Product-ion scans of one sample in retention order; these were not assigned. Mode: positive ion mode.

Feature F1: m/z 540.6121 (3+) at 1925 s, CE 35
|| Product m/z || relative abundance ||
|| 735.952 || 100 ||
|| 496.493 || 53 ||
|| 392.424 || 45 ||
|| 522.540 || 42 ||
|| 498.264 || 41 ||
|| 379.024 || 39 ||
|| 979.447 || 36 ||
|| 504.310 || 31 ||
|| 462.126 || 25 ||
|| 456.338 || 22 ||
|| 495.296 || 21 ||
|| 327.248 || 20 ||
|| 209.229 || 17 ||
|| 458.286 || 16 ||
|| 213.339 || 16 ||
|| 444.071 || 14 ||
|| 523.253 || 13 ||
|| 508.534 || 12 ||
|| 665.821 || 11 ||
|| 273.425 || 10 ||
|| 511.505 || 9 ||
|| 872.561 || 5 ||

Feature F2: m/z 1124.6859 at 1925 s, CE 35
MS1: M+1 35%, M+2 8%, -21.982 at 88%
|| Product m/z || relative abundance ||
|| 1066.601 || 100 ||
|| 1065.647 || 80 ||
|| 1106.656 || 25 ||
|| 1105.705 || 18 ||
|| 995.582 || 9 ||
|| 994.557 || 6 ||
|| 1096.667 || 4 ||
|| 1038.610 || 4 ||
|| 1095.624 || 3 ||
|| 1037.697 || 2 ||

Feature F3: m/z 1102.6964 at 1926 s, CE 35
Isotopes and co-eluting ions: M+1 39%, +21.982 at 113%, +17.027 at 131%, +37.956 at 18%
|| Product m/z || relative abundance ||
|| 665.206 || 100 ||
|| 666.332 || 50 ||
|| 1084.531 || 31 ||
|| 647.283 || 31 ||
|| 485.374 || 25 ||
|| 1043.452 || 17 ||
|| 648.323 || 17 ||
|| 486.265 || 16 ||
|| 1083.576 || 15 ||
|| 892.442 || 10 ||
|| 891.493 || 9 ||
|| 1044.600 || 9 ||
|| 607.262 || 9 ||
|| 339.177 || 7 ||
|| 970.463 || 6 ||
|| 608.380 || 5 ||
|| 971.422 || 4 ||
|| 504.350 || 4 ||
|| 372.262 || 4 ||
|| 745.396 || 3 ||
|| 893.490 || 3 ||
|| 988.460 || 3 ||

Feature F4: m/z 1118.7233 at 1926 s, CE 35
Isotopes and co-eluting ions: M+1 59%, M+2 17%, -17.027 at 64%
|| Product m/z || relative abundance ||
|| 955.950 || 100 ||
|| 956.632 || 78 ||
|| 742.735 || 72 ||
|| 334.072 || 62 ||
|| 892.586 || 62 ||
|| 519.885 || 60 ||
|| 793.379 || 60 ||
|| 414.434 || 52 ||
|| 1072.954 || 51 ||
|| 955.302 || 48 ||
|| 681.097 || 19 ||
|| 794.479 || 19 ||
|| 403.394 || 16 ||

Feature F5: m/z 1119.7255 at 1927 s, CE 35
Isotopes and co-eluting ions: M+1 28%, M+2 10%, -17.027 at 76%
|| Product m/z || relative abundance ||
|| 1089.270 || 100 ||
|| 956.425 || 77 ||
|| 393.459 || 51 ||
|| 604.025 || 38 ||
|| 1004.759 || 38 ||
|| 390.980 || 32 ||
|| 957.475 || 31 ||
|| 1091.671 || 26 ||
|| 971.358 || 20 ||
|| 792.287 || 19 ||
|| 954.448 || 19 ||

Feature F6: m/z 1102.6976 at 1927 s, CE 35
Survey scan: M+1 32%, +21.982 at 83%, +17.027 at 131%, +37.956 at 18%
|| Product m/z || relative abundance ||
|| 665.257 || 100 ||
|| 666.288 || 55 ||
|| 1084.596 || 38 ||
|| 647.253 || 32 ||
|| 485.304 || 26 ||
|| 1083.637 || 20 ||
|| 648.349 || 18 ||
|| 486.229 || 17 ||
|| 1043.429 || 16 ||
|| 892.399 || 14 ||
|| 1044.459 || 14 ||
|| 607.269 || 13 ||
|| 891.411 || 9 ||
|| 971.465 || 8 ||
|| 339.175 || 7 ||
|| 970.323 || 6 ||
|| 504.167 || 5 ||
|| 989.417 || 5 ||
|| 487.260 || 5 ||
|| 391.180 || 4 ||
|| 608.218 || 4 ||
|| 746.386 || 4 ||

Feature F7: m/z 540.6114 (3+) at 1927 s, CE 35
|| Product m/z || relative abundance ||
|| 449.522 || 100 ||
|| 454.156 || 76 ||
|| 498.370 || 69 ||
|| 485.299 || 40 ||
|| 377.929 || 29 ||
|| 481.390 || 29 ||
|| 418.028 || 25 ||
|| 512.208 || 22 ||
|| 507.806 || 19 ||
|| 524.143 || 16 ||
|| 411.552 || 15 ||
|| 508.628 || 15 ||
|| 383.413 || 14 ||
|| 327.343 || 14 ||
|| 525.409 || 14 ||
|| 517.372 || 13 ||
|| 682.764 || 12 ||
|| 316.299 || 11 ||
|| 311.377 || 9 ||
|| 283.473 || 8 ||
|| 330.169 || 8 ||
|| 356.293 || 7 ||

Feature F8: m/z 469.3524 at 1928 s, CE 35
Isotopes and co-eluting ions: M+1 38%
|| Product m/z || relative abundance ||
|| 451.294 || 100 ||
|| 423.301 || 39 ||
|| 231.145 || 38 ||
|| 452.298 || 32 ||
|| 411.132 || 31 ||
|| 340.046 || 27 ||
|| 357.403 || 26 ||
|| 307.293 || 24 ||
|| 369.774 || 19 ||
|| 445.970 || 17 ||
|| 397.026 || 15 ||
|| 449.022 || 15 ||
|| 413.203 || 14 ||
|| 433.314 || 13 ||
|| 460.834 || 13 ||
|| 405.108 || 12 ||
|| 301.144 || 11 ||
|| 409.399 || 10 ||
|| 365.027 || 10 ||
|| 399.143 || 9 ||
|| 267.301 || 9 ||
|| 360.414 || 8 ||

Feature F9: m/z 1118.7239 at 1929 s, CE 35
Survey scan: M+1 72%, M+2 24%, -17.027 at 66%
|| Product m/z || relative abundance ||
|| 956.462 || 100 ||
|| 794.332 || 37 ||
|| 655.474 || 36 ||
|| 792.718 || 35 ||
|| 793.654 || 35 ||
|| 938.394 || 29 ||
|| 955.050 || 27 ||
|| 835.284 || 27 ||
|| 687.436 || 27 ||
|| 676.254 || 26 ||
|| 689.713 || 24 ||
|| 789.720 || 24 ||
|| 705.996 || 20 ||
|| 998.212 || 18 ||
|| 332.094 || 14 ||
|| 776.447 || 14 ||
|| 1054.311 || 13 ||
|| 836.829 || 11 ||
|| 679.386 || 7 ||
|| 795.437 || 7 ||
|| 357.294 || 6 ||
|| 866.936 || 5 ||

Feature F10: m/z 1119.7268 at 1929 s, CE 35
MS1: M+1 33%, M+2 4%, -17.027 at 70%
|| Product m/z || relative abundance ||
|| 795.587 || 100 ||
|| 957.144 || 88 ||
|| 938.714 || 80 ||
|| 829.629 || 73 ||
|| 877.558 || 71 ||
|| 763.827 || 54 ||
|| 936.482 || 52 ||
|| 791.641 || 43 ||
|| 1061.727 || 40 ||
|| 794.508 || 28 ||
|| 910.946 || 22 ||
|| 706.280 || 22 ||
|| 982.072 || 17 ||
|| 682.203 || 13 ||
|| 921.525 || 12 ||
|| 665.195 || 9 ||

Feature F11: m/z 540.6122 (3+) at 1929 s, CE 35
|| Product m/z || relative abundance ||
|| 522.892 || 100 ||
|| 453.317 || 49 ||
|| 366.750 || 37 ||
|| 288.246 || 36 ||
|| 736.513 || 30 ||
|| 350.385 || 28 ||
|| 497.658 || 23 ||
|| 295.283 || 20 ||
|| 445.283 || 19 ||
|| 490.370 || 18 ||
|| 344.198 || 15 ||
|| 393.006 || 14 ||
|| 694.274 || 13 ||
|| 327.037 || 13 ||
|| 296.160 || 12 ||
|| 377.572 || 11 ||
|| 426.985 || 10 ||
|| 520.359 || 10 ||
|| 626.580 || 9 ||
|| 288.936 || 9 ||
|| 413.399 || 8 ||
|| 499.159 || 8 ||

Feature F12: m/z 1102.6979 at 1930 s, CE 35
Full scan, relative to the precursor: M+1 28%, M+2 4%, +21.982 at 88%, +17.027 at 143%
|| Product m/z || relative abundance ||
|| 665.249 || 100 ||
|| 666.303 || 68 ||
|| 1084.640 || 34 ||
|| 647.314 || 29 ||
|| 485.276 || 26 ||
|| 648.273 || 19 ||
|| 486.285 || 18 ||
|| 1044.471 || 16 ||
|| 1083.523 || 15 ||
|| 892.488 || 12 ||
|| 1043.451 || 11 ||
|| 339.144 || 9 ||
|| 607.288 || 9 ||
|| 891.443 || 7 ||
|| 608.305 || 6 ||
|| 989.481 || 6 ||
|| 971.401 || 6 ||
|| 504.351 || 6 ||
|| 970.408 || 5 ||
|| 893.456 || 4 ||
|| 598.445 || 4 ||
|| 536.261 || 4 ||

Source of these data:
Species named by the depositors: Brassica oleracea var. capitata
Acquired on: LTQ-FT (Thermo Fisher Scientific)
Sample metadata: cultivar: Teruyoshi; tissue: leaf; organism: Brassica oleracea var. capitata
Data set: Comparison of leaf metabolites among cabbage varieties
